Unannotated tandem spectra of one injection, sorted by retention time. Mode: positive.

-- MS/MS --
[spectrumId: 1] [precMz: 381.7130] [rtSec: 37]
* (84.0435, 7)
* (84.0806, 7)
* (91.0540, 9)
* (119.0481, 10)
* (129.1026, 24)
* (136.0757, 100)
* (137.0800, 7)
* (147.0434, 9)
* (181.0981, 15)
* (215.1401, 18)
* (239.1516, 11)
* (240.1372, 9)
* (292.1320, 7)
* (380.1974, 6)

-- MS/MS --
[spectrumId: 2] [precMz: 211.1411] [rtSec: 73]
* (86.0931, 7)
* (103.0509, 7)
* (120.0794, 100)
* (121.0894, 7)
* (124.1139, 9)
* (136.0902, 7)
* (138.1308, 8)
* (154.0780, 14)
* (157.1098, 19)
* (166.0848, 27)
* (167.0898, 6)
* (169.1359, 15)
* (183.1501, 9)
* (189.0606, 13)

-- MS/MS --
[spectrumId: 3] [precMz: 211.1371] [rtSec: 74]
* (81.0309, 13)
* (86.0944, 14)
* (94.0741, 8)
* (98.0619, 7)
* (103.0578, 11)
* (112.0875, 17)
* (113.0899, 12)
* (114.0896, 8)
* (120.0803, 100)
* (124.1157, 8)
* (127.0868, 7)
* (153.1020, 12)
* (157.1110, 13)
* (166.0849, 15)

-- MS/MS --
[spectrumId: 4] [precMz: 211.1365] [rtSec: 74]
* (81.0317, 20)
* (86.0934, 13)
* (103.0535, 9)
* (112.0820, 9)
* (114.0933, 11)
* (115.0957, 8)
* (120.0808, 100)
* (138.1331, 9)
* (141.1027, 12)
* (157.1127, 27)
* (166.0815, 13)
* (169.1329, 8)
* (183.1499, 10)
* (197.1306, 8)

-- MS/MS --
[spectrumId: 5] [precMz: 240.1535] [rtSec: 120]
* (86.0957, 73)
* (95.0599, 9)
* (110.0710, 100)
* (111.0748, 10)
* (116.0681, 7)
* (156.0768, 8)
* (166.0628, 33)
* (167.0667, 7)
* (197.1254, 11)
* (217.1474, 7)
* (223.1544, 12)
* (229.1564, 30)
* (230.1490, 7)
* (235.1227, 23)

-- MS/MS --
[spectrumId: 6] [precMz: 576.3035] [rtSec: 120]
* (110.0718, 30)
* (120.0805, 14)
* (155.0923, 20)
* (217.1210, 27)
* (235.1210, 17)
* (245.1286, 15)
* (266.1264, 28)
* (314.1731, 100)
* (315.1754, 17)
* (331.1628, 16)
* (419.7217, 27)
* (428.2175, 19)
* (468.2510, 13)
* (576.3020, 48)

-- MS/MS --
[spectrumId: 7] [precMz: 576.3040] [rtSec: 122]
* (110.0711, 19)
* (155.0939, 13)
* (217.1213, 29)
* (235.1197, 12)
* (245.1299, 14)
* (266.1254, 23)
* (314.1729, 100)
* (315.1753, 18)
* (363.1804, 12)
* (419.7226, 28)
* (420.2229, 13)
* (428.2145, 14)
* (468.2487, 14)
* (576.3030, 52)

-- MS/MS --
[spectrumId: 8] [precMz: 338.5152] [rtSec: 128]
* (84.0807, 33)
* (104.0527, 11)
* (110.0712, 69)
* (120.0806, 13)
* (129.1024, 22)
* (130.0861, 13)
* (147.1133, 25)
* (217.1336, 14)
* (226.1292, 24)
* (240.1272, 19)
* (244.1672, 100)
* (274.1548, 12)
* (298.1562, 12)
* (312.1541, 16)

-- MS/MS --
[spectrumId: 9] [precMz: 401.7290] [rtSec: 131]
* (84.0806, 31)
* (129.1026, 13)
* (130.0500, 10)
* (136.0758, 17)
* (147.0766, 29)
* (181.1337, 6)
* (227.1037, 16)
* (233.1304, 6)
* (244.1306, 100)
* (245.1333, 12)
* (261.1252, 11)
* (281.1989, 8)
* (299.2092, 25)
* (396.2638, 12)

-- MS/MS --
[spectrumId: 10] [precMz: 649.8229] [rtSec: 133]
* (110.0711, 12)
* (217.1198, 39)
* (221.1045, 21)
* (235.1199, 14)
* (285.1026, 19)
* (314.1728, 100)
* (315.1771, 15)
* (349.1630, 10)
* (363.1792, 11)
* (413.1608, 15)
* (493.2404, 19)
* (493.7386, 10)
* (541.7679, 14)
* (649.8237, 79)

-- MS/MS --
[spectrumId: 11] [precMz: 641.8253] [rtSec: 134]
* (110.0713, 13)
* (166.0611, 11)
* (217.1188, 33)
* (235.1199, 13)
* (266.1267, 9)
* (269.1080, 34)
* (314.1728, 100)
* (315.1752, 16)
* (363.1805, 9)
* (397.1676, 18)
* (485.2433, 21)
* (485.7444, 10)
* (533.7683, 15)
* (641.8262, 78)

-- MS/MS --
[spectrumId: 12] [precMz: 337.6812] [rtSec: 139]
* (84.0443, 8)
* (130.0501, 18)
* (136.0760, 13)
* (143.1183, 75)
* (144.1215, 5)
* (147.0767, 21)
* (171.1135, 17)
* (227.1041, 12)
* (233.1295, 22)
* (244.1301, 100)
* (245.1336, 11)
* (261.1251, 15)
* (268.1664, 5)

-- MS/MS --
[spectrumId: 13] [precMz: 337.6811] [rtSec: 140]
* (84.0442, 7)
* (120.0805, 3)
* (130.0499, 15)
* (136.0760, 11)
* (143.1181, 71)
* (144.1218, 5)
* (147.0771, 19)
* (171.1131, 16)
* (227.1039, 11)
* (233.1296, 21)
* (244.1302, 100)
* (245.1330, 9)
* (261.1247, 15)
* (268.1679, 5)

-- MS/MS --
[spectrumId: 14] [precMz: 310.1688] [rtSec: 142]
* (84.0806, 16)
* (104.0528, 78)
* (105.0556, 3)
* (106.0484, 4)
* (116.0704, 5)
* (120.0807, 15)
* (129.1031, 11)
* (130.0860, 8)
* (147.1133, 15)
* (217.1342, 16)
* (226.1559, 9)
* (244.1671, 100)
* (245.1345, 12)
* (286.1689, 7)

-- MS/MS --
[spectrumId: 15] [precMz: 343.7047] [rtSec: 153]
* (86.0961, 13)
* (112.0864, 13)
* (120.0804, 11)
* (127.0866, 10)
* (142.0974, 39)
* (156.0957, 19)
* (169.1087, 17)
* (185.1663, 9)
* (186.1352, 13)
* (197.1042, 9)
* (214.1308, 37)
* (229.1559, 100)
* (230.1581, 12)
* (311.1831, 11)

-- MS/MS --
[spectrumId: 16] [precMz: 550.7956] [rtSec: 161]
* (127.0861, 6)
* (133.0610, 5)
* (136.0757, 30)
* (155.0822, 17)
* (183.1497, 9)
* (213.0882, 10)
* (217.1346, 14)
* (230.1143, 100)
* (231.1171, 10)
* (235.1446, 15)
* (245.1298, 10)
* (263.1407, 8)
* (337.2258, 13)
* (365.2205, 19)

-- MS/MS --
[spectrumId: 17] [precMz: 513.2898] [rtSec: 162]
* (84.0443, 7)
* (120.0808, 16)
* (126.0549, 5)
* (171.1499, 27)
* (195.1134, 6)
* (199.1448, 14)
* (217.1343, 13)
* (227.1037, 5)
* (245.1151, 100)
* (246.1184, 12)
* (292.1682, 4)
* (342.1837, 10)
* (455.2679, 12)
* (472.2945, 5)

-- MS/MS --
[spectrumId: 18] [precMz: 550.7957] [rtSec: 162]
* (127.0869, 6)
* (133.0604, 5)
* (136.0759, 30)
* (155.0818, 19)
* (183.1499, 9)
* (213.0888, 9)
* (217.1347, 15)
* (230.1143, 100)
* (231.1177, 10)
* (235.1449, 18)
* (245.1302, 9)
* (263.1398, 9)
* (337.2259, 13)
* (365.2199, 18)

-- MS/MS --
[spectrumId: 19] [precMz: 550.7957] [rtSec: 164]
* (120.0815, 4)
* (127.0865, 5)
* (136.0758, 26)
* (155.0818, 14)
* (183.1495, 9)
* (213.0885, 9)
* (217.1344, 13)
* (230.1145, 100)
* (231.1174, 10)
* (235.1450, 17)
* (245.1296, 8)
* (263.1402, 11)
* (337.2253, 13)
* (365.2207, 19)

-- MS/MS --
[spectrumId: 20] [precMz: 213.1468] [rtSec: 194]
* (84.9586, 3)
* (86.0954, 15)
* (95.0435, 3)
* (98.0643, 5)
* (135.1159, 4)
* (141.1113, 3)
* (146.0126, 5)
* (157.0767, 5)
* (169.1359, 3)
* (179.1097, 4)
* (184.0735, 4)
* (194.0728, 4)
* (210.0891, 4)
* (213.1472, 100)

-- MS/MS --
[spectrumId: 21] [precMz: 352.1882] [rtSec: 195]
* (84.0437, 4)
* (116.0680, 4)
* (123.0540, 10)
* (137.1077, 6)
* (138.0793, 3)
* (179.1189, 73)
* (180.1234, 9)
* (222.1154, 4)
* (235.1083, 100)
* (236.1118, 11)
* (278.1901, 6)
* (352.1897, 62)

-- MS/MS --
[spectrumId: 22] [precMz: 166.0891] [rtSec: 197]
* (79.0534, 7)
* (102.9721, 9)
* (103.0555, 14)
* (120.0820, 100)
* (120.9898, 12)
* (121.0817, 11)
* (122.0832, 7)
* (123.0957, 6)
* (124.0859, 27)
* (125.0938, 9)
* (133.0596, 8)
* (138.0170, 6)
* (139.1200, 14)
* (147.0897, 11)

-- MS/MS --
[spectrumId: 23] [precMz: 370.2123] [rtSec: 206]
* (86.0985, 5)
* (132.1028, 5)
* (160.0511, 9)
* (178.0617, 57)
* (179.0674, 8)
* (183.1475, 12)
* (188.0452, 12)
* (206.0560, 50)
* (207.0609, 5)
* (229.1548, 73)
* (273.1346, 100)
* (274.1364, 16)
* (301.1299, 59)
* (303.1466, 4)

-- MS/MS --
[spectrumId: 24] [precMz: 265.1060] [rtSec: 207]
* (84.0430, 9)
* (86.0915, 7)
* (120.0804, 6)
* (146.0609, 6)
* (166.0791, 6)
* (206.1481, 12)
* (207.1374, 8)
* (219.1327, 7)
* (221.1270, 7)
* (222.0814, 7)
* (235.1384, 6)
* (245.1375, 8)
* (258.1364, 6)
* (265.1044, 100)

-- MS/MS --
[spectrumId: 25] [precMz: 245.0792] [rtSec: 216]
* (113.0603, 2)
* (120.0809, 11)
* (121.0825, 2)
* (127.1103, 2)
* (130.9972, 2)
* (154.0748, 5)
* (170.0398, 2)
* (181.0983, 3)
* (188.0234, 2)
* (194.1402, 2)
* (217.1357, 2)
* (228.0869, 2)
* (242.1378, 2)
* (245.0791, 100)

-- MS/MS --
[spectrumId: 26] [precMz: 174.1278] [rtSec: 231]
* (88.0116, 9)
* (90.8892, 9)
* (94.0630, 9)
* (104.0641, 7)
* (132.0784, 21)
* (143.0838, 9)
* (144.0812, 9)
* (145.0883, 6)
* (146.0919, 6)
* (153.9619, 8)
* (155.9736, 9)
* (161.0700, 8)
* (162.0491, 13)
* (174.1306, 100)

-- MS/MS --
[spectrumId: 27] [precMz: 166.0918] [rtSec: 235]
* (84.9587, 83)
* (103.0773, 21)
* (112.9722, 16)
* (116.0031, 18)
* (120.0806, 62)
* (121.0820, 23)
* (122.0849, 30)
* (123.0995, 30)
* (124.0870, 100)
* (125.0865, 14)
* (128.0403, 16)
* (137.1062, 17)
* (153.0623, 13)
* (163.0232, 22)

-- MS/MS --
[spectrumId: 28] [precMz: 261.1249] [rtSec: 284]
* (86.0944, 46)
* (88.0574, 49)
* (107.0505, 100)
* (136.0787, 43)
* (137.0791, 39)
* (155.0846, 92)
* (160.9935, 39)
* (186.0651, 38)
* (188.1143, 39)
* (198.0520, 38)
* (203.0343, 46)
* (230.1090, 43)
* (232.0005, 41)
* (240.1187, 66)

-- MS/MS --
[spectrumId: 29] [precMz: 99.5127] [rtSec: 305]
* (94.5257, 10)
* (97.0109, 100)
* (99.5112, 14)

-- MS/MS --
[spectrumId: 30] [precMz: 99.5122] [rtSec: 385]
* (78.9955, 3)
* (90.0003, 8)
* (96.0126, 11)
* (97.0101, 100)
* (98.0036, 8)

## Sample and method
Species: Escherichia coli
Acquired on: maXis 4G
Sample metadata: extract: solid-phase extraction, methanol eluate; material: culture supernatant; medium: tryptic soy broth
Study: AMG Bloom Attack
Keywords: bacteria, cultures, bloom
Accession: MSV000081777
